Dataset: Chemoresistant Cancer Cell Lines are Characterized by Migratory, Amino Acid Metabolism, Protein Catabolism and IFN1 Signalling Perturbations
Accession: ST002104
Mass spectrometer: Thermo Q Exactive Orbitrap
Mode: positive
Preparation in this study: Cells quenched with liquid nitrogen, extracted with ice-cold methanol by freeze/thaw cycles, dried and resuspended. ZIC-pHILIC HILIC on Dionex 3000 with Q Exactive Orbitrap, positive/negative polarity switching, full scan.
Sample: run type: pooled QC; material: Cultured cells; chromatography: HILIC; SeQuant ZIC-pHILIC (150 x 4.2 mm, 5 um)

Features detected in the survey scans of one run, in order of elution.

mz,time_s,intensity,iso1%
184.0670,230,9.2e5,-
495.3277,230,8.2e5,-
380.1634,231,3.6e6,28
520.3349,231,1.5e6,-
691.1847,231,1.4e6,-
189.0693,231,1.3e6,-
307.1110,231,1.2e6,-
483.3637,231,1.0e6,-
203.1280,231,1.0e6,-
781.5545,231,1.0e6,-
436.3538,231,9.2e5,-
1052.8702,231,7.9e5,-
91.0546,232,4.5e6,-
211.0966,232,4.3e6,-
497.3435,232,3.5e6,-
251.1853,232,3.1e6,-
686.2305,232,2.7e6,44
144.9940,232,2.5e6,-
480.3445,232,2.1e6,-
288.2896,232,1.9e6,-
775.6011,232,1.4e6,-
91.0521,232,1.4e6,-
163.1329,232,1.1e6,-
797.6240,232,1.1e6,-
322.8671,232,9.8e5,-
149.0599,233,3.3e6,-
744.6491,233,1.0e6,-
92.0582,233,9.0e5,-
87.5114,234,1.7e6,-
466.3290,234,1.6e6,-
564.3593,234,9.7e5,-
144.9365,234,9.3e5,-
373.0617,234,9.2e5,-
1237.8464,234,8.4e5,-
587.5396,234,8.2e5,-
228.1231,234,8.2e5,-
494.3248,235,2.2e6,-
371.2983,235,1.1e6,-
482.3603,236,3.2e6,-
144.9726,236,1.2e6,-
290.2691,236,1.0e6,-
144.9599,236,9.5e5,-
774.5985,237,2.6e6,-
453.8450,237,1.1e6,-
752.5570,237,8.9e5,-
144.9634,237,1.5e6,-
370.2948,238,3.9e6,-
530.4234,238,2.7e6,36
468.3083,238,1.3e6,-
773.5810,238,1.0e6,-
145.0291,238,9.3e5,-
769.5936,238,8.2e5,-
216.1959,239,9.0e5,-
841.3360,239,8.5e5,-
739.6046,239,8.3e5,-
410.3262,240,4.9e6,33
816.6395,240,9.0e5,-
450.3224,241,8.3e5,-
679.5661,241,7.9e5,-
560.4601,242,4.4e6,24
87.5112,242,1.2e6,-
544.4754,242,1.1e6,-
551.4512,243,1.1e6,-
476.3066,245,1.6e6,-
357.2792,246,1.4e6,-
508.7062,246,1.0e6,-
331.1086,246,9.6e5,-
204.1678,246,8.8e5,-
587.5397,246,8.6e5,-
316.3210,246,8.0e5,-
413.3066,247,4.0e6,-
344.2793,247,3.7e6,27
226.1801,247,3.2e6,-
697.5398,247,2.3e6,33
432.2804,247,2.0e6,-
370.7527,247,1.1e6,-
503.7142,247,8.7e5,-
724.5266,247,8.2e5,-
149.1326,247,2.5e6,-
371.0485,247,8.6e5,-
353.0475,248,8.8e5,-
414.7810,249,2.1e6,-
429.3376,249,1.6e6,-
416.7792,249,1.5e6,-
374.7496,249,1.1e6,-
561.4623,249,1.1e6,-
412.3107,249,1.0e6,-
774.6373,249,9.2e5,-
591.4405,249,8.0e5,-
448.3443,250,2.9e6,35
388.2537,250,2.6e6,34
221.1942,250,9.2e5,-
192.1385,250,9.0e5,-
374.3185,250,8.4e5,-
87.5112,251,9.9e5,-
467.2354,251,8.5e5,-
414.3106,251,8.1e5,-
186.1572,252,1.6e6,-
343.2955,253,1.3e6,-
541.4277,253,9.8e5,-
